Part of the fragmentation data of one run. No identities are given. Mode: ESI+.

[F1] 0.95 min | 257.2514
m/z (Th),height
89.058,32
103.075,72
109.102,68
111.080,32
111.116,46
117.089,62
121.103,60
135.117,31
139.111,74
140.120,38
145.120,100
167.146,51
187.174,38
200.975,40
201.184,42
204.946,32
219.210,62
238.950,34

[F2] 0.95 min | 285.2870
m/z (Th),height
89.060,32
95.085,46
103.075,100
111.117,38
117.090,42
121.104,38
125.098,37
131.106,39
135.116,65
159.138,47
173.151,31
181.159,28
201.181,45
205.179,27
213.919,30
229.216,28
243.230,37
248.240,35

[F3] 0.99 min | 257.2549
m/z (Th),height
97.065,40
101.058,63
103.074,88
104.079,42
112.082,44
113.061,40
117.090,100
149.140,42
163.148,44
187.167,94
187.919,40
192.184,50
201.182,63
205.943,42
213.920,40
215.201,48
240.234,42
255.246,42

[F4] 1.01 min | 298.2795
m/z (Th),height
95.091,8
109.102,13
115.069,7
123.117,11
125.131,8
135.119,8
187.168,8
223.136,7
239.234,11
247.239,5
257.246,100
258.251,11
259.254,10
275.258,17
276.258,15

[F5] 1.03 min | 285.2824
m/z (Th),height
95.085,8
97.102,7
103.075,19
109.105,8
113.063,8
135.116,22
137.133,12
139.111,10
149.132,11
153.123,24
167.142,11
187.169,7
195.175,8
215.205,9
229.216,10
265.253,11
283.259,9
285.278,100

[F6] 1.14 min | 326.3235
m/z (Th),height
95.087,7
109.098,6
113.131,7
131.110,7
137.131,11
169.936,7
173.144,7
187.173,6
247.245,13
266.260,6
267.266,22
268.271,11
284.878,7
285.277,100
286.282,14
298.696,7
303.288,13
304.308,16

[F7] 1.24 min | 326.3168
m/z (Th),height
105.077,5
109.101,5
111.118,4
125.095,5
137.133,5
139.112,8
166.163,4
185.152,6
209.191,6
233.970,4
264.926,4
267.268,15
268.269,7
282.284,4
285.279,100
286.277,19
303.288,27
304.297,8

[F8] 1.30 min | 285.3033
m/z (Th),height
95.084,42
97.100,40
103.075,74
109.101,36
111.116,41
117.090,95
123.117,39
125.133,36
135.115,44
139.110,45
139.146,26
145.120,79
149.129,29
205.184,29
215.199,100
223.204,27
243.226,33
247.241,30

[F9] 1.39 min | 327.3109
m/z (Th),height
91.059,6
93.070,5
95.091,8
109.099,8
111.081,6
113.133,7
125.098,7
133.080,7
167.141,6
178.111,6
193.194,6
201.192,6
267.271,17
275.256,6
285.277,100
286.282,24
303.289,28
304.287,9

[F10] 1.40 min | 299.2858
m/z (Th),height
109.101,11
117.089,11
135.117,7
145.125,7
153.131,7
163.145,7
180.184,7
187.162,8
187.181,15
205.179,10
215.194,7
234.914,7
239.234,8
257.247,100
258.247,39
260.251,7
275.258,31
275.295,7

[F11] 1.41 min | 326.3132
m/z (Th),height
94.078,7
103.076,9
117.092,7
125.093,9
125.133,9
133.098,7
137.133,7
149.133,8
151.148,8
153.129,7
194.195,8
247.231,7
248.243,7
267.267,12
268.265,11
285.279,100
286.279,18
303.290,50

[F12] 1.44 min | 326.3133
m/z (Th),height
103.075,7
117.091,8
128.149,8
136.117,6
137.134,5
159.141,7
160.150,7
177.158,7
179.176,6
187.170,11
250.271,7
267.268,29
285.278,100
286.285,27
287.290,6
303.286,22
306.307,7
322.865,7

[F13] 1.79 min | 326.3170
m/z (Th),height
95.082,6
109.102,20
111.080,6
146.123,6
146.900,7
149.129,6
211.192,7
223.204,6
227.196,7
265.246,11
267.265,23
268.271,9
273.143,6
284.714,7
285.279,100
286.279,23
292.727,7
303.287,24

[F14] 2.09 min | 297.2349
m/z (Th),height
95.085,10
103.075,14
117.092,31
123.120,12
131.107,16
132.115,7
137.135,8
149.117,93
150.120,9
187.173,8
209.120,9
223.085,9
239.234,9
257.245,100
258.248,13
258.867,10
275.255,19
280.130,7

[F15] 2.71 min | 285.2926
m/z (Th),height
108.092,73
109.103,73
117.087,92
125.098,73
135.117,73
136.120,92
139.112,100
191.173,73
197.191,77
201.124,73
220.940,73
243.236,69
265.248,77
266.260,73
268.188,81
275.900,81
283.261,58

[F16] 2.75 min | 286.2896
m/z (Th),height
95.087,61
103.077,90
110.112,63
111.081,76
116.962,68
117.093,59
123.114,66
125.131,59
131.104,100
136.117,71
139.113,63
153.127,56
153.158,56
173.152,66
178.163,56
181.163,73
229.209,95
240.897,61

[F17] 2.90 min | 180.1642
m/z (Th),height
89.056,8
100.990,9
101.095,13
107.070,60
118.999,6
119.053,9
126.042,32
128.058,9
131.034,9
141.066,6
145.017,11
147.030,6
149.053,7
154.074,43
163.028,10
163.132,100
164.135,13
175.064,9

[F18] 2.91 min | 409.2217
m/z (Th),height
101.020,5
109.001,5
111.012,5
112.008,5
129.022,15
131.036,8
147.033,9
149.048,8
157.056,5
193.074,8
219.089,14
237.098,8
247.085,100
248.087,11
249.086,10
265.096,55
266.099,8
363.208,9

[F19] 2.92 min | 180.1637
m/z (Th),height
101.058,6
101.097,16
107.069,100
108.074,16
110.046,6
115.984,6
119.054,14
125.036,7
126.043,25
128.055,10
141.070,6
145.020,7
154.075,57
157.048,12
163.132,96
164.135,18
165.137,12
169.100,12

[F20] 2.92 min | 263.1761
m/z (Th),height
113.025,11
117.934,7
126.045,8
127.996,8
163.025,9
175.058,7
181.004,7
182.106,100
183.083,7
183.109,8
184.101,8
191.033,8
217.052,21
219.090,17
232.034,15
233.062,8
235.057,12
236.066,13

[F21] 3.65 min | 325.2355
m/z (Th),height
95.089,7
101.060,7
103.076,16
123.120,7
131.042,8
151.149,10
159.134,7
181.159,8
183.145,9
187.169,9
199.203,7
233.162,7
241.224,7
267.263,24
285.278,100
286.283,27
303.289,16
304.298,11

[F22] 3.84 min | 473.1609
m/z (Th),height
160.991,13
179.001,16
190.997,7
197.011,20
198.015,6
215.021,12
277.064,6
279.052,49
281.056,8
284.268,6
297.064,100
298.067,15
315.078,13
339.100,7
373.027,6
398.979,6
435.156,7
468.166,6

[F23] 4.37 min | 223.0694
m/z (Th),height
110.978,17
139.990,17
145.115,18
151.026,22
157.018,17
158.972,17
161.942,17
176.984,18
183.069,19
184.990,17
191.001,31
193.053,25
198.984,17
207.030,100
208.034,43
209.012,16
213.010,17
221.209,21

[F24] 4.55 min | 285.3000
m/z (Th),height
95.081,31
101.064,32
106.083,54
125.135,26
133.084,24
135.115,27
181.106,24
199.869,27
237.100,100
267.156,28

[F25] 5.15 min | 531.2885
m/z (Th),height
91.054,4
107.085,7
111.042,5
117.069,8
119.085,100
120.088,12
133.064,18
235.147,6
263.127,21
264.129,5
307.114,8
397.200,7
411.178,6

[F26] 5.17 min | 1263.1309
m/z (Th),height
300.134,5
434.186,100
434.685,54
435.190,21
435.699,4
443.684,6
641.286,13
641.782,11
642.292,7
848.394,27
848.892,26
849.390,26
850.397,9
1055.487,10
1056.496,5
1057.002,4
1057.506,5

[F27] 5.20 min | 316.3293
m/z (Th),height
106.088,40
107.965,33
135.080,42
149.061,100
150.061,33
193.149,33
197.015,44
214.149,40
251.934,33
271.289,33
299.852,33
314.336,35

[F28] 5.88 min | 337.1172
m/z (Th),height
151.093,87
160.034,83
167.913,96
226.836,100
257.908,91
293.162,91

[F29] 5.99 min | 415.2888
m/z (Th),height
138.088,60
168.099,100
196.093,49
226.104,47
305.928,58
333.170,42
359.947,44
370.019,49
372.083,44
386.199,38
413.333,38

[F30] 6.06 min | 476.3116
m/z (Th),height
121.066,7
135.080,20
146.183,9
173.096,21
191.105,100
192.110,29
217.098,7
232.813,7
235.137,10
309.205,62
310.207,11
323.164,10
373.915,10
437.785,8
448.845,9
460.298,10
474.577,8
476.306,7

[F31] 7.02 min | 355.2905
m/z (Th),height
154.107,44
161.102,38
187.159,42
225.043,56
226.082,38
246.961,38
296.285,37
297.231,42
313.300,29
313.844,40
331.302,85
332.318,100
335.329,38

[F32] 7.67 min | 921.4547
m/z (Th),height
229.922,46
248.012,27
250.905,39
256.970,42
314.987,28
319.937,36
321.928,31
342.917,31
453.947,67
545.961,43
565.962,90
655.964,43
657.965,34
675.975,30
677.979,96
789.988,100
791.002,70
807.975,33

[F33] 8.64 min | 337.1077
m/z (Th),height
237.165,8
335.213,5
337.104,100

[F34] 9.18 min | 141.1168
m/z (Th),height
112.087,100
113.092,8
116.972,9
119.975,13
123.045,12

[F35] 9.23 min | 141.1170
m/z (Th),height
112.087,100
116.973,21
118.971,24

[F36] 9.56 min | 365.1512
m/z (Th),height
141.112,100
147.006,79
158.966,71
214.958,67
269.864,96
296.891,83
299.979,83
347.280,79
347.319,67

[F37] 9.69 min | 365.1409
m/z (Th),height
107.978,6
112.086,6
127.109,6
129.990,6
151.097,11
176.037,7
185.009,6
209.085,4
226.953,5
229.106,6
270.877,6
277.922,6
295.151,6
347.303,5
365.137,100

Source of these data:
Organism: Homo sapiens
Instrument: maXis
Study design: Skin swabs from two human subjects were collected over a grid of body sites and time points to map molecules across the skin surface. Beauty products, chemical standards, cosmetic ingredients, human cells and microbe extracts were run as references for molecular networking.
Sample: material: skin swab
Data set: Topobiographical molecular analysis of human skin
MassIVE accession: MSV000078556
